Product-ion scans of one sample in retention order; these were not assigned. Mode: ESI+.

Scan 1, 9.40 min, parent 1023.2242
149.0200 7
167.0324 11
221.0653 11
237.0622 20
239.0788 15
299.0514 15
355.0588 32
356.0634 9
357.0582 8
359.0201 12
429.0819 13
855.2128 100
856.2128 76
857.2097 66
858.2131 33
859.2086 11
1020.2550 9
1021.2315 26

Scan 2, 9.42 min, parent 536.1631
147.0403 13
149.0197 26
167.0321 24
223.0446 6
225.0253 9
239.0792 11
281.0375 36
282.0385 10
282.2647 7
299.0490 100
300.0497 27
301.0481 12
326.9558 7
344.9668 18
345.9670 6
359.0191 12
415.0293 20
416.0308 8

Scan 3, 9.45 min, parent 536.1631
147.0398 12
149.0195 31
167.0323 27
223.0459 9
225.0255 8
239.0780 8
281.0371 40
282.0379 10
283.0341 6
299.0491 100
300.0504 27
301.0472 14
326.9564 9
344.9666 16
359.0196 12
415.0294 20
416.0312 8
417.0266 6

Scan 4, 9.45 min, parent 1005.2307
223.0478 1
225.0296 1
299.0497 2
300.0503 1
341.0106 1
355.0600 6
356.0619 4
357.0591 3
359.0211 2
371.0916 1
429.0818 2
430.0881 1
431.0792 1
945.2401 1
946.2252 1
947.2189 1
1003.2140 1
1005.2302 100

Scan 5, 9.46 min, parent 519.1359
73.0109 5
147.0403 16
149.0196 35
167.0322 27
223.0463 10
225.0249 20
239.0791 7
281.0372 39
282.0385 10
283.0229 7
299.0495 100
300.0505 25
301.0481 13
326.9537 8
344.9672 22
345.9660 6
359.0199 11
415.0307 11

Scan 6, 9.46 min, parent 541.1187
147.0398 1
149.0195 1
151.0164 1
167.0326 1
281.0371 1
282.0383 1
283.0354 1
299.0484 2
300.0487 1
301.0463 3
302.0450 1
417.0317 1
541.1184 100

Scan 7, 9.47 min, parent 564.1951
109.0704 8
237.0679 20
238.0628 10
281.2773 7
282.2663 31
283.2750 9
284.9993 11
299.2915 14
309.1621 7
310.2972 41
311.3017 8
561.1319 37
561.3795 14
561.4462 100
561.5002 19
562.1282 28
562.4556 41
562.5192 13

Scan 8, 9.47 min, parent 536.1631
147.0405 12
149.0201 28
167.0320 30
221.0651 7
223.0451 10
225.0252 9
239.0789 9
281.0372 36
282.0388 11
299.0490 100
300.0487 29
301.0466 12
326.9532 7
344.9657 17
359.0190 14
415.0299 21
416.0307 9
417.0262 6

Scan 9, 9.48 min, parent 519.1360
147.0407 10
149.0194 24
167.0313 19
207.0135 8
223.0454 18
225.0237 26
226.0235 4
239.0776 10
281.0369 39
282.0378 8
283.0231 6
299.0487 100
300.0500 20
301.0470 14
344.9668 16
345.9669 7
359.0182 5
415.0297 4

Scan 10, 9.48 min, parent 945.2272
223.0432 2
237.0627 6
238.0608 3
239.0631 2
299.0481 4
300.0489 2
301.0456 2
355.0593 7
356.0599 5
357.0579 5
359.0202 3
371.0904 2
429.0848 2
431.0836 2
781.1896 2
782.1901 2
943.2124 2
945.2256 100

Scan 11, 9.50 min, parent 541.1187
149.0206 2
151.0142 1
167.0327 1
169.0292 1
223.0627 1
281.0385 1
282.0411 1
283.0359 2
285.0063 1
299.0509 3
300.0475 2
301.0484 3
302.0454 1
346.9626 1
357.0589 1
361.0156 1
417.0297 1
541.1180 100

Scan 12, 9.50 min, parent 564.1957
237.0649 8
282.2616 10
299.0550 6
309.1511 6
309.3060 5
310.2965 12
311.3062 5
438.3275 3
561.1240 21
561.3862 9
561.4493 100
562.1268 14
562.4507 40

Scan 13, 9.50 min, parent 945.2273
237.0635 3
284.9961 1
299.0478 4
300.0489 1
301.0496 2
355.0607 7
356.0612 5
357.0581 5
359.0250 1
360.0228 1
371.0941 1
373.0887 2
429.0846 2
430.0805 3
431.0791 3
595.9390 1
943.2260 1
945.2264 100

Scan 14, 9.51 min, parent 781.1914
167.0331 2
223.0468 4
281.0353 3
284.9944 3
285.9944 2
299.0507 4
301.0487 4
355.0593 9
356.0602 9
357.0597 10
358.0589 2
359.0191 4
360.0186 3
361.0154 4
371.0910 3
372.0963 3
373.0872 2
781.1913 100

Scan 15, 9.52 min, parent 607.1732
149.0205 24
163.0369 91
164.0379 10
167.0329 28
181.0492 100
182.0508 11
207.0126 10
225.0250 44
226.0256 10
237.0628 94
238.0635 22
239.0758 17
281.0371 21
299.0496 64
300.0505 16
311.0857 27
355.0598 12
359.0172 12

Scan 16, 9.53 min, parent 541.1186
149.0209 1
167.0322 1
169.0306 1
223.0437 1
281.0380 2
282.0368 1
283.0334 2
299.0511 4
300.0484 2
301.0475 5
302.0457 2
344.9681 1
345.9665 1
346.9651 2
355.0602 1
357.0605 1
417.0310 1
541.1184 100

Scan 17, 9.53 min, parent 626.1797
149.0196 9
167.0322 9
221.0664 14
223.0449 12
237.0614 31
239.0774 18
266.9846 11
281.0384 10
284.9962 21
285.9956 7
299.0497 28
355.0608 100
356.0620 31
357.0585 18
359.0205 10
418.9876 9
623.0328 41
624.0353 10

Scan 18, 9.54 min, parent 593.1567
73.0107 13
149.0197 16
167.0329 12
221.0657 13
225.0278 9
239.0768 23
266.9844 14
281.0388 15
284.9962 56
285.9975 18
299.0489 58
300.0508 14
301.0449 10
303.0099 9
355.0598 100
356.0616 30
357.0591 13
400.9781 13

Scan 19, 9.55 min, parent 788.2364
223.0450 31
225.0245 11
237.0601 13
281.0409 12
284.9960 23
299.0495 35
355.0600 93
356.0619 36
357.0610 14
359.0196 25
360.0233 10
371.0915 43
372.0927 15
429.0830 23
784.1915 18
785.1878 100
786.1885 44
788.2419 22

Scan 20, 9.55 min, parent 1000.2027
149.0195 18
355.0601 33
654.9031 28
668.9564 47
669.9603 27
670.9516 23
728.9271 23
742.9773 100
743.9781 56
744.9779 43
745.9722 29
759.0092 50
760.0120 44
761.0060 34
777.0197 51
778.0192 37
779.0183 36
816.9958 27

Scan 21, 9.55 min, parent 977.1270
656.8934 1
657.9080 1
669.9642 1
670.9491 1
671.9537 1
731.9258 1
742.9778 1
743.9778 2
744.9808 3
745.9797 2
746.9737 1
761.0042 1
778.0123 1
779.0210 1
855.2155 1
974.2581 2
975.2527 2
977.1253 100

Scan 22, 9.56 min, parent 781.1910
223.0459 6
224.0442 3
281.0373 3
284.9958 4
299.0501 5
300.0489 4
301.0469 4
355.0596 11
356.0617 10
357.0583 13
358.0568 3
359.0199 6
360.0184 5
361.0175 4
371.0925 4
372.0923 3
373.0873 3
781.1912 100

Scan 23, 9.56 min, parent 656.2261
237.0626 100
238.0641 21
239.0595 12
311.0836 7
537.3113 5
538.3140 9
539.3176 4
608.3904 6

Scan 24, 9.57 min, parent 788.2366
223.0456 25
225.0248 10
237.0625 46
281.0378 14
284.9961 18
299.0493 44
300.0504 10
341.0074 11
355.0608 100
356.0608 30
357.0595 17
359.0196 31
371.0923 40
372.0941 14
429.0829 25
430.0847 13
445.1154 10
785.1905 10

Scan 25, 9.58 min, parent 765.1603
223.0457 6
224.0466 3
225.0276 3
281.0375 3
283.0355 2
284.9962 3
299.0500 7
300.0497 4
301.0470 4
355.0605 8
356.0609 6
357.0585 10
358.0596 3
371.0930 3
372.0929 2
373.0901 3
431.0807 2
765.1595 100

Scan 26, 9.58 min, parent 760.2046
223.0457 56
224.0466 13
225.0259 20
281.0371 21
284.9961 21
297.0699 11
299.0492 63
300.0502 16
301.0481 10
355.0606 100
356.0611 34
357.0587 20
359.0190 15
371.0923 33
372.0934 12
373.0872 8
429.0827 18
430.0831 8

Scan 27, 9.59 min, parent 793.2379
223.0457 18
237.0624 78
238.0633 19
281.0374 17
284.9962 21
299.0497 48
300.0500 16
341.0086 16
355.0605 100
356.0611 40
357.0589 27
359.0195 43
360.0193 15
371.0923 34
372.0937 15
373.0864 11
429.0827 27
430.0825 13

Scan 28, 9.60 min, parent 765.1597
223.0456 5
224.0466 2
225.0348 2
281.0381 2
283.0341 1
284.9966 2
299.0500 5
300.0494 3
301.0478 3
355.0598 7
356.0614 5
357.0588 7
358.0596 2
371.0923 2
372.0919 2
373.0893 2
431.0815 1
765.1597 100

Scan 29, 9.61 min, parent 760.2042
223.0456 54
224.0462 12
225.0255 18
281.0376 21
284.9963 21
297.0695 12
299.0493 58
300.0498 16
301.0472 9
355.0609 100
356.0615 35
357.0585 19
359.0192 15
371.0924 31
372.0930 12
373.0846 8
429.0828 17
430.0834 8

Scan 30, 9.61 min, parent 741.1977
147.0400 13
149.0196 29
167.0322 28
221.0664 15
225.0251 22
239.0780 30
281.0373 41
284.9966 13
299.0490 100
300.0499 28
301.0468 14
341.0081 19
344.9663 16
355.0607 26
359.0196 54
360.0199 18
415.0297 27
429.0818 15

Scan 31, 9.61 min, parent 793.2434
223.0455 17
237.0624 77
238.0635 19
281.0374 19
284.9966 21
299.0491 49
300.0502 15
341.0079 17
355.0607 100
356.0615 42
357.0588 26
359.0198 43
360.0200 15
361.0172 11
371.0928 31
372.0934 14
429.0822 28
430.0831 14

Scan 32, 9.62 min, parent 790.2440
223.0459 19
225.0257 10
237.0623 75
238.0635 16
281.0373 18
284.9966 21
299.0490 47
300.0495 13
341.0075 16
355.0604 100
356.0610 36
357.0587 19
359.0195 42
360.0201 13
371.0927 31
372.0933 11
429.0825 28
430.0830 11

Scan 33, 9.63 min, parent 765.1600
223.0464 4
224.0464 2
225.0296 2
281.0370 1
283.0336 1
284.9961 2
299.0494 5
300.0511 3
301.0486 3
355.0609 6
356.0600 4
357.0591 5
358.0579 2
361.0156 1
371.0902 1
373.0909 2
431.0817 1
765.1592 100

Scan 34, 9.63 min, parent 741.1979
147.0400 14
149.0196 32
167.0320 29
221.0661 15
225.0250 20
239.0782 28
281.0374 36
299.0490 100
300.0497 28
301.0473 16
341.0079 19
344.9664 15
355.0602 21
359.0193 51
360.0197 18
415.0295 28
416.0302 11
429.0823 12

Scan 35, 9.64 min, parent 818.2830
149.0195 9
163.0366 20
167.0324 11
181.0493 16
221.0660 11
225.0249 15
237.0622 100
238.0634 34
239.0703 20
299.0479 25
300.0482 10
311.0857 25
312.0866 15
355.0601 16
356.0628 9
359.0204 11
373.0645 9
541.1149 12

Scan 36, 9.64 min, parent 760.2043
149.0196 12
223.0455 64
224.0464 14
225.0278 17
239.0743 14
281.0378 30
284.9959 27
297.0683 12
299.0497 75
300.0477 26
355.0602 100
356.0613 34
357.0602 29
359.0188 23
361.0125 10
371.0905 24
415.0303 12
429.0817 25

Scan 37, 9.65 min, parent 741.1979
147.0401 14
149.0196 31
167.0322 29
221.0661 14
225.0251 20
239.0782 26
281.0373 37
299.0491 100
300.0498 28
301.0468 15
341.0078 19
344.9664 14
355.0601 21
359.0194 51
360.0197 17
415.0301 25
416.0307 11
429.0830 11

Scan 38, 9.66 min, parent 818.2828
163.0374 22
167.0323 11
181.0497 22
221.0652 11
225.0250 17
237.0626 100
238.0641 35
239.0733 30
299.0469 32
300.0504 10
311.0862 28
312.0865 16
355.0604 27
356.0625 14
357.0581 9
359.0209 9
373.0634 12
541.1169 18

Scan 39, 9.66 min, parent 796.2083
237.0627 28
238.0638 14
239.0608 18
284.9960 8
299.0484 18
300.0497 10
301.0475 14
355.0605 22
356.0613 22
357.0589 30
358.0594 14
359.0190 13
360.0204 9
361.0165 14
362.0175 7
373.0906 9
431.0810 10
796.2079 100

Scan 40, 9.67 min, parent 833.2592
149.0193 15
167.0322 17
237.0628 35
239.0783 15
281.0369 17
284.9952 14
299.0482 62
300.0498 16
341.0074 12
355.0605 100
356.0608 29
357.0576 20
359.0204 49
360.0187 16
371.0935 26
415.0306 21
429.0832 39
503.1016 13

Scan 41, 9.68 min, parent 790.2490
223.0452 19
225.0256 12
237.0622 82
238.0635 18
281.0373 17
284.9964 24
299.0497 52
300.0493 12
341.0088 16
355.0602 100
356.0608 35
357.0584 21
359.0188 47
360.0197 15
371.0920 29
372.0927 11
429.0824 27
430.0826 13

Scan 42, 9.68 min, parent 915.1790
167.0323 1
223.0461 1
299.0506 1
355.0610 1
356.0600 1
357.0576 1
359.0205 1
476.9989 1
855.2100 1
856.2068 1
915.1786 100

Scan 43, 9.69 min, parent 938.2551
223.0478 28
237.0646 23
239.0790 25
299.0491 50
355.0612 100
356.0585 42
359.0180 25
371.0937 38
415.0320 42
418.9902 21
429.0825 50
475.0006 35
563.0758 21
637.0968 24
934.2188 36
935.2181 46
936.2054 23
938.2520 47

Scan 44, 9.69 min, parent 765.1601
223.0447 3
224.0455 1
225.0371 1
281.0348 1
283.0380 1
299.0503 3
300.0502 2
301.0474 2
355.0614 3
356.0636 2
357.0576 4
358.0556 1
360.0195 1
361.0182 1
371.0900 1
373.0902 1
429.0789 1
765.1597 100

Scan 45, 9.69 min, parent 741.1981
147.0394 11
149.0192 23
167.0319 27
225.0247 18
239.0773 23
281.0373 32
284.9957 12
299.0498 100
300.0506 25
301.0469 12
341.0082 16
344.9671 11
355.0603 19
359.0186 43
360.0196 15
415.0301 24
416.0276 13
429.0847 9

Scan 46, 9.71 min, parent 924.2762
223.0453 16
281.0371 9
284.9961 13
297.0698 8
299.0493 27
341.0077 11
355.0604 100
356.0608 33
357.0590 19
359.0192 32
360.0191 10
371.0922 44
372.0934 17
373.0864 9
429.0825 36
430.0827 14
431.0810 9
445.1140 17

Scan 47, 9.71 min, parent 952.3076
239.0785 13
299.0494 11
355.0602 29
356.0595 12
359.0191 14
429.0821 16
433.0699 39
434.0702 16
435.0687 9
467.0961 28
468.0983 12
507.0916 15
541.1187 100
542.1188 47
543.1181 36
544.1170 10
615.1390 20
616.1393 12

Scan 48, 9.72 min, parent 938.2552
149.0191 19
167.0318 23
223.0457 36
239.0789 28
299.0504 33
355.0615 69
356.0611 29
359.0198 35
371.0920 29
415.0306 25
429.0815 23
475.0003 29
489.0487 25
563.0722 30
934.2313 70
935.2274 100
936.2229 54
938.2539 49

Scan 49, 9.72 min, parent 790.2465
223.0452 22
237.0618 86
238.0642 25
281.0362 22
284.9963 23
299.0489 55
300.0486 12
341.0083 14
355.0603 100
356.0612 44
357.0587 20
359.0189 46
360.0232 13
361.0183 13
371.0938 37
372.0924 13
429.0828 31
430.0848 15

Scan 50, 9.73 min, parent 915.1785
299.0509 1
915.1790 100

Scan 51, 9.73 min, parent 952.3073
239.0784 15
299.0496 13
355.0601 31
356.0615 13
359.0196 14
429.0815 18
430.0826 10
433.0695 41
434.0696 14
435.0695 10
467.0974 32
468.0964 11
507.0911 15
541.1187 100
542.1198 47
543.1180 30
544.1177 10
615.1396 20

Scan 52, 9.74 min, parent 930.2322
223.0457 8
284.9956 7
299.0498 11
301.0477 7
355.0605 33
356.0606 26
357.0587 34
358.0586 11
359.0189 12
360.0200 9
361.0169 11
371.0921 13
372.0938 10
373.0898 12
429.0819 9
430.0838 9
431.0807 11
930.2316 100

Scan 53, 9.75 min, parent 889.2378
149.0196 24
167.0322 23
221.0665 26
225.0244 34
239.0781 55
281.0374 19
284.9958 24
299.0492 54
300.0496 17
341.0074 29
355.0605 100
356.0611 34
357.0582 19
359.0188 81
360.0205 25
361.0172 17
429.0826 57
430.0829 25

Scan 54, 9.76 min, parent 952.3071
239.0783 11
299.0485 13
355.0591 25
356.0606 12
359.0194 15
429.0819 16
430.0806 10
433.0693 40
434.0710 11
467.0973 29
468.0983 11
507.0903 12
541.1188 100
542.1191 48
543.1176 32
544.1183 12
615.1382 22
617.1378 10

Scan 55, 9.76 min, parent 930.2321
223.0459 7
284.9965 6
299.0499 11
301.0475 7
355.0598 33
356.0607 22
357.0589 28
358.0590 9
359.0194 10
360.0191 7
361.0175 10
371.0920 11
372.0925 9
373.0901 12
429.0831 7
430.0832 8
431.0811 12
930.2309 100

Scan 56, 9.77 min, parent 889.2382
149.0195 20
167.0325 22
221.0665 26
225.0250 29
239.0776 49
281.0367 17
284.9971 18
299.0487 50
300.0499 15
341.0079 24
355.0599 100
356.0610 33
357.0583 18
359.0192 74
360.0192 23
361.0175 16
429.0818 59
430.0836 25

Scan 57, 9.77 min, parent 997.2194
433.0704 56
434.0695 16
435.0687 10
467.0960 27
468.0977 11
507.0917 21
508.0921 11
541.1190 100
542.1186 55
543.1169 33
544.1170 12
615.1399 24
616.1394 12
929.2305 82
930.2313 68
931.2308 57
932.2290 31
933.2274 13

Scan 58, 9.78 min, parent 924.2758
223.0457 17
281.0373 11
284.9960 13
297.0694 8
299.0493 29
341.0081 12
355.0605 100
356.0612 33
357.0583 19
359.0191 33
360.0198 11
371.0921 44
372.0934 14
373.0872 9
429.0826 33
430.0830 14
431.0811 8
445.1136 14

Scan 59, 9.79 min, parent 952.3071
239.0782 12
299.0490 17
355.0605 34
356.0606 17
359.0214 21
429.0831 17
430.0833 12
433.0700 39
434.0683 14
467.0974 32
468.1000 12
507.0913 14
541.1189 100
542.1199 51
543.1174 33
544.1183 13
615.1386 21
616.1395 14

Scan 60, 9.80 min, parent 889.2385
149.0189 20
167.0326 26
221.0657 27
225.0247 39
239.0779 57
281.0377 26
284.9965 21
299.0498 52
300.0519 14
341.0080 24
355.0609 100
356.0615 32
357.0590 16
359.0193 83
360.0186 23
361.0173 17
429.0827 57
430.0838 27

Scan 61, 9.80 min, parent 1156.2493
355.0616 2
357.0454 2
359.0330 2
433.0673 2
467.0975 2
541.1196 4
542.1141 2
641.0768 2
675.1066 4
676.1066 2
749.1266 2
929.2355 3
930.2352 2
931.2350 2
932.2302 2
1153.2308 2
1154.2427 4
1156.2491 100

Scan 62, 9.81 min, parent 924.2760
223.0454 18
281.0374 10
284.9961 16
297.0703 9
299.0495 32
341.0077 11
355.0606 100
356.0614 35
357.0591 18
359.0193 34
360.0199 11
371.0927 45
372.0932 15
373.0867 9
429.0826 34
430.0830 13
431.0818 9
445.1149 15

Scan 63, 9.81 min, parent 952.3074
239.0785 12
299.0491 12
355.0595 22
359.0197 12
359.0418 9
433.0697 39
434.0709 15
435.0691 9
467.0983 29
468.0996 11
507.0906 17
541.1194 100
542.1196 42
543.1185 35
544.1187 13
615.1371 21
616.1390 13
617.1382 10

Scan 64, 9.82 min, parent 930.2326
223.0455 11
284.9957 10
299.0497 19
355.0605 52
356.0610 39
357.0587 44
358.0586 19
359.0204 17
360.0197 12
361.0165 16
371.0922 17
372.0926 13
373.0909 17
429.0817 11
430.0845 12
431.0810 17
432.0804 10
930.2325 100

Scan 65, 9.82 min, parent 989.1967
167.0310 3
299.0502 3
355.0620 3
356.0596 3
357.0561 2
359.0193 3
415.0285 3
417.0259 2
418.9915 2
477.0027 3
491.0479 2
929.2330 42
930.2325 38
931.2278 32
932.2308 17
933.2292 6
934.2282 3
989.1991 100

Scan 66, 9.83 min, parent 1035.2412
125.0439 6
126.0365 4
181.0482 4
225.0262 3
299.0546 6
355.0592 7
356.0620 4
429.0803 3
445.0715 3
467.0922 4
476.0004 3
617.1332 3
684.0107 4
804.0652 4
861.1031 4
930.2331 4
1033.2576 6
1035.2390 100

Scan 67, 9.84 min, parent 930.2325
223.0460 13
284.9975 11
299.0501 20
301.0474 12
355.0613 52
356.0619 38
357.0584 48
358.0588 18
359.0204 19
360.0194 15
361.0174 17
371.0926 15
372.0943 15
373.0902 18
429.0837 12
430.0825 12
431.0804 15
930.2320 100

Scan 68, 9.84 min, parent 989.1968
80.9131 2
223.0432 3
281.0387 2
299.0493 5
301.0509 3
355.0636 6
476.9981 3
855.2130 4
856.2150 3
857.2137 3
929.2323 63
930.2327 60
931.2319 47
932.2292 29
933.2324 12
934.2299 5
987.1894 2
989.1998 100

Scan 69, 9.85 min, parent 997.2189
433.0700 44
434.0693 16
435.0693 11
467.0965 24
507.0908 18
541.1189 100
542.1205 46
543.1135 23
615.1375 23
616.1382 10
929.2303 62
930.2310 64
931.2316 50
932.2285 26
933.2293 13
993.1583 16
994.1474 25
995.1466 15

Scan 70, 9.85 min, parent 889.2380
149.0195 31
167.0322 28
221.0657 25
225.0253 27
239.0784 70
281.0338 21
284.9989 31
299.0504 51
301.0453 19
355.0597 100
356.0603 39
357.0604 20
359.0184 86
360.0191 30
429.0829 63
430.0842 25
886.2216 32
887.2166 29

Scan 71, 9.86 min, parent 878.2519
149.0199 20
167.0325 26
237.0613 21
239.0779 24
299.0478 36
355.0606 100
356.0603 33
359.0210 30
371.0945 26
415.0294 22
429.0808 30
467.0963 22
519.0992 42
520.1006 20
541.1189 54
542.1218 26
593.1199 21
878.2495 54

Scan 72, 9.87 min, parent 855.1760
163.0363 2
181.0499 1
223.0451 2
299.0483 2
300.0500 2
341.0078 1
355.0598 6
356.0610 4
357.0580 5
358.0591 2
359.0176 2
371.0578 1
371.0929 2
372.0919 1
447.0786 1
520.1014 2
521.0971 3
855.1752 100

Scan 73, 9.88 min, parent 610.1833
73.0104 8
149.0196 15
167.0322 12
221.0662 19
239.0783 35
240.0790 8
266.9844 11
281.0371 14
284.9958 31
285.9966 8
299.0490 33
300.0497 10
355.0602 100
356.0611 35
357.0585 19
400.9768 10
415.0298 10
418.9892 12

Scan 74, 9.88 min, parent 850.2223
163.0370 13
181.0498 18
223.0456 19
284.9950 21
299.0494 35
300.0489 13
355.0598 100
356.0624 31
357.0602 17
359.0180 38
371.0570 16
371.0916 30
415.0285 17
429.0822 15
445.0820 20
519.0995 33
520.0975 16
593.1182 12

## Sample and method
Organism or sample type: Rivulariaceae (cyanobacteria)
Mass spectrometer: maXis
Study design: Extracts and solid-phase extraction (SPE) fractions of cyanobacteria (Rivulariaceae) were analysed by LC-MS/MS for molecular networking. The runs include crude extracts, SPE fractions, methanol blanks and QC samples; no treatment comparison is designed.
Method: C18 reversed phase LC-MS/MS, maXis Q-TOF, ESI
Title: Cyanobacteria extracts and fractions - LC-MSMS
